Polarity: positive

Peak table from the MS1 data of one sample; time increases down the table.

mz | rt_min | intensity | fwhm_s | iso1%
114.969 | 4.64 | 1.3e1 | 9 | -
670.175 | 4.65 | 2.8e1 | 3 | -
611.152 | 4.65 | 1.9e1 | 3 | -
241.884 | 4.65 | 1.0e1 | 4 | -
137.058 | 4.66 | 1.5e1 | 2 | -
139.979 | 4.66 | 8.1e0 | 4 | -
594.146 | 4.67 | 3.2e1 | 5 | -
565.171 | 4.67 | 1.4e1 | 4 | -
281.061 | 4.68 | 9.1e0 | 4 | -
303.884 | 4.68 | 7.1e0 | 5 | -
158.002 | 4.69 | 1.6e1 | 4 | -
156.973 | 4.69 | 1.5e1 | 5 | -
112.515 | 4.69 | 6.1e0 | 4 | -
110.019 | 4.70 | 1.4e1 | 6 | -
115.963 | 4.70 | 1.2e1 | 5 | -
117.965 | 4.70 | 7.1e0 | 5 | -
469.191 | 4.71 | 1.4e1 | 3 | -
142.966 | 4.74 | 7.1e0 | 8 | -
129.954 | 4.74 | 5.1e0 | 4 | -
111.983 | 4.74 | 2.0e1 | 9 | -
159.971 | 4.74 | 9.1e0 | 5 | -
182.990 | 4.75 | 6.1e0 | 3 | -
344.258 | 4.77 | 2.0e1 | 3 | -
112.013 | 4.78 | 1.7e1 | 8 | -
156.968 | 4.79 | 1.1e1 | 5 | -
130.004 | 4.80 | 1.1e1 | 4 | -
285.177 | 4.80 | 1.0e1 | 3 | -
596.169 | 4.81 | 2.1e1 | 6 | -
110.017 | 4.81 | 1.4e1 | 6 | -
184.974 | 4.83 | 9.3e0 | 5 | -
139.989 | 4.83 | 9.1e0 | 3 | -
182.979 | 4.83 | 7.1e0 | 3 | -
158.002 | 4.84 | 1.5e1 | 5 | -
165.058 | 4.85 | 2.1e1 | 2 | -
159.966 | 4.85 | 1.1e1 | 2 | -
833.217 | 4.85 | 3.5e1 | 3 | -
428.570 | 4.85 | 1.4e1 | 3 | -
115.966 | 4.86 | 1.7e1 | 17 | -
817.197 | 4.86 | 1.6e1 | 3 | -
839.160 | 4.86 | 1.6e1 | 3 | -
801.901 | 4.86 | 1.2e1 | 4 | -
798.160 | 4.87 | 2.6e1 | 4 | -
565.157 | 4.87 | 1.7e1 | 3 | -
813.684 | 4.87 | 1.5e1 | 4 | -
827.136 | 4.88 | 3.4e1 | 3 | -
1596.325 | 4.88 | 2.4e1 | 3 | -
405.075 | 4.88 | 1.2e1 | 4 | -
779.541 | 4.88 | 5.1e0 | 4 | -
385.126 | 4.91 | 3.2e1 | 3 | -
110.019 | 4.91 | 1.6e1 | 5 | -
141.962 | 4.92 | 3.7e1 | 4 | -
169.976 | 4.92 | 1.1e1 | 6 | -
102.033 | 4.92 | 6.1e0 | 4 | -
159.964 | 4.93 | 9.6e0 | 5 | -
199.985 | 4.93 | 4.1e0 | 3 | -
803.975 | 4.93 | 3.0e0 | 5 | -
126.972 | 4.93 | 3.0e0 | 4 | -
355.117 | 4.97 | 2.6e1 | 3 | -
495.132 | 4.97 | 1.9e1 | 3 | -
139.995 | 4.98 | 7.5e0 | 5 | -
111.987 | 5.00 | 2.1e1 | 6 | -
865.331 | 5.00 | 3.1e0 | 4 | -
624.296 | 5.01 | 1.0e1 | 5 | -
177.049 | 5.01 | 5.1e0 | 3 | -
156.967 | 5.02 | 1.5e1 | 7 | -
671.191 | 5.03 | 3.2e1 | 5 | -
510.239 | 5.03 | 2.7e1 | 2 | -
547.133 | 5.03 | 8.2e0 | 3 | -
131.966 | 5.03 | 5.1e0 | 4 | -
569.816 | 5.04 | 3.6e1 | 2 | -
171.996 | 5.04 | 1.8e1 | 11 | -
565.156 | 5.05 | 2.1e1 | 4 | 33
112.013 | 5.07 | 2.0e1 | 3 | -
112.961 | 5.08 | 1.6e1 | 6 | -
317.033 | 5.11 | 3.6e1 | 3 | -
199.986 | 5.11 | 7.1e0 | 3 | -
724.094 | 5.12 | 5.1e0 | 2 | -
100.003 | 5.12 | 3.0e0 | 3 | -
158.004 | 5.13 | 2.2e1 | 4 | -
114.970 | 5.13 | 1.1e1 | 3 | -
393.209 | 5.15 | 1.1e1 | 3 | -
112.967 | 5.15 | 1.0e1 | 4 | -
655.201 | 5.16 | 1.2e1 | 2 | -
789.232 | 5.16 | 8.1e0 | 4 | -
838.410 | 5.16 | 4.1e0 | 3 | -
100.510 | 5.17 | 1.3e1 | 7 | -
114.975 | 5.17 | 1.1e1 | 4 | -
799.191 | 5.18 | 9.1e0 | 3 | 56
112.962 | 5.18 | 1.4e1 | 4 | -
184.991 | 5.20 | 9.1e0 | 4 | -
311.122 | 5.20 | 4.1e0 | 3 | -
357.137 | 5.21 | 1.0e1 | 3 | -
159.966 | 5.23 | 1.6e1 | 5 | -
110.019 | 5.23 | 2.0e1 | 13 | -
158.006 | 5.25 | 2.2e1 | 6 | -
100.508 | 5.25 | 1.2e1 | 7 | -
861.205 | 5.26 | 3.1e1 | 4 | -
130.007 | 5.26 | 9.3e0 | 8 | -
550.241 | 5.27 | 1.4e1 | 4 | -
611.211 | 5.27 | 7.1e0 | 4 | -
303.880 | 5.28 | 8.1e0 | 7 | -
114.967 | 5.29 | 9.1e0 | 4 | -
636.040 | 5.29 | 1.4e1 | 3 | -
605.090 | 5.29 | 1.2e1 | 5 | -
1070.178 | 5.29 | 9.1e0 | 4 | -
624.042 | 5.29 | 7.1e0 | 3 | -
525.121 | 5.30 | 3.8e1 | 4 | 28
156.967 | 5.30 | 1.2e1 | 5 | -
112.961 | 5.30 | 1.1e1 | 4 | -
100.505 | 5.31 | 7.1e0 | 5 | -
102.011 | 5.31 | 5.1e0 | 3 | -
139.995 | 5.32 | 7.1e0 | 6 | -
159.961 | 5.33 | 1.7e1 | 4 | -
154.997 | 5.33 | 1.0e1 | 7 | -
302.074 | 5.33 | 5.1e0 | 3 | -
801.225 | 5.34 | 1.6e1 | 4 | -
171.998 | 5.34 | 1.2e1 | 5 | -
139.989 | 5.35 | 1.4e1 | 5 | -
133.101 | 5.35 | 1.1e1 | 3 | -
195.927 | 5.37 | 6.1e0 | 4 | -
147.966 | 5.37 | 3.0e0 | 5 | -
111.985 | 5.39 | 2.6e1 | 11 | -
169.980 | 5.40 | 2.2e1 | 5 | -
159.968 | 5.40 | 1.4e1 | 6 | -
112.018 | 5.41 | 2.7e1 | 10 | -
167.988 | 5.41 | 3.0e0 | 4 | -
139.996 | 5.42 | 1.0e1 | 4 | -
883.244 | 5.42 | 5.1e0 | 4 | -
110.517 | 5.42 | 3.0e0 | 4 | -
116.970 | 5.43 | 3.0e0 | 4 | -
158.006 | 5.44 | 2.5e1 | 10 | -
100.509 | 5.45 | 1.4e1 | 6 | -
720.210 | 5.45 | 1.6e1 | 3 | -
156.964 | 5.45 | 1.4e1 | 8 | -
719.219 | 5.46 | 3.1e1 | 3 | -
102.029 | 5.46 | 5.9e0 | 4 | -
158.005 | 5.47 | 2.1e1 | 7 | -
115.965 | 5.47 | 1.7e1 | 19 | -
677.204 | 5.47 | 4.1e0 | 3 | -
111.521 | 5.48 | 9.1e0 | 6 | -
114.967 | 5.51 | 1.2e1 | 4 | -
102.014 | 5.51 | 8.7e0 | 3 | -
745.193 | 5.52 | 2.9e1 | 4 | -
143.957 | 5.53 | 8.1e0 | 4 | -
143.045 | 5.55 | 5.1e0 | 4 | -
241.885 | 5.57 | 1.2e1 | 3 | -
102.018 | 5.59 | 7.7e0 | 4 | -
115.970 | 5.62 | 1.5e1 | 6 | -
112.959 | 5.64 | 1.7e1 | 7 | -
720.232 | 5.65 | 2.4e1 | 3 | -
236.169 | 5.65 | 7.2e0 | 6 | -
110.019 | 5.66 | 2.3e1 | 21 | -
139.985 | 5.66 | 1.4e1 | 9 | -
145.932 | 5.66 | 1.3e1 | 3 | -
113.012 | 5.66 | 5.1e0 | 5 | -
111.520 | 5.67 | 1.2e1 | 11 | -
112.017 | 5.67 | 2.8e1 | 15 | -
791.274 | 5.69 | 1.2e1 | 4 | -
741.202 | 5.71 | 3.1e1 | 4 | -
151.952 | 5.71 | 3.0e0 | 4 | -
100.507 | 5.72 | 1.6e1 | 10 | -
156.967 | 5.72 | 1.3e1 | 3 | -
102.020 | 5.72 | 8.5e0 | 6 | -
579.134 | 5.72 | 3.8e1 | 4 | -
493.135 | 5.72 | 2.3e1 | 4 | -
130.009 | 5.73 | 1.0e1 | 8 | -
110.520 | 5.73 | 4.1e0 | 5 | -
100.511 | 5.74 | 1.5e1 | 7 | -
171.991 | 5.75 | 1.3e1 | 4 | -
114.970 | 5.77 | 1.4e1 | 2 | -
113.016 | 5.78 | 4.1e0 | 5 | -
156.971 | 5.78 | 1.7e1 | 4 | -
149.953 | 5.82 | 1.2e1 | 3 | -
111.984 | 5.83 | 2.7e1 | 13 | -
112.962 | 5.83 | 1.8e1 | 8 | -
115.964 | 5.83 | 1.2e1 | 3 | -
176.980 | 5.83 | 5.1e0 | 3 | -
1478.648 | 5.83 | 6.1e0 | 3 | -
139.991 | 5.84 | 1.4e1 | 7 | -
112.513 | 5.84 | 7.1e0 | 4 | -
126.960 | 5.85 | 6.1e0 | 5 | -
159.967 | 5.88 | 1.3e1 | 6 | -
171.147 | 5.89 | 1.1e1 | 4 | -
565.158 | 5.89 | 5.1e0 | 6 | -
1571.159 | 5.89 | 5.1e0 | 5 | -
1553.686 | 5.89 | 4.1e0 | 4 | -
121.029 | 5.90 | 1.3e1 | 5 | -
145.934 | 5.90 | 1.2e1 | 2 | -
232.984 | 5.90 | 5.1e0 | 3 | -
100.510 | 5.91 | 1.5e1 | 8 | -
158.005 | 5.93 | 1.7e1 | 8 | -
111.520 | 5.93 | 9.1e0 | 8 | -
110.019 | 5.94 | 2.3e1 | 8 | -
111.981 | 5.94 | 2.3e1 | 6 | -
117.939 | 5.94 | 9.1e0 | 4 | -
853.329 | 5.94 | 5.1e0 | 5 | -
176.976 | 5.95 | 6.1e0 | 4 | -
112.520 | 5.95 | 6.1e0 | 5 | -
169.979 | 5.97 | 1.9e1 | 3 | -
112.961 | 5.97 | 1.4e1 | 3 | -
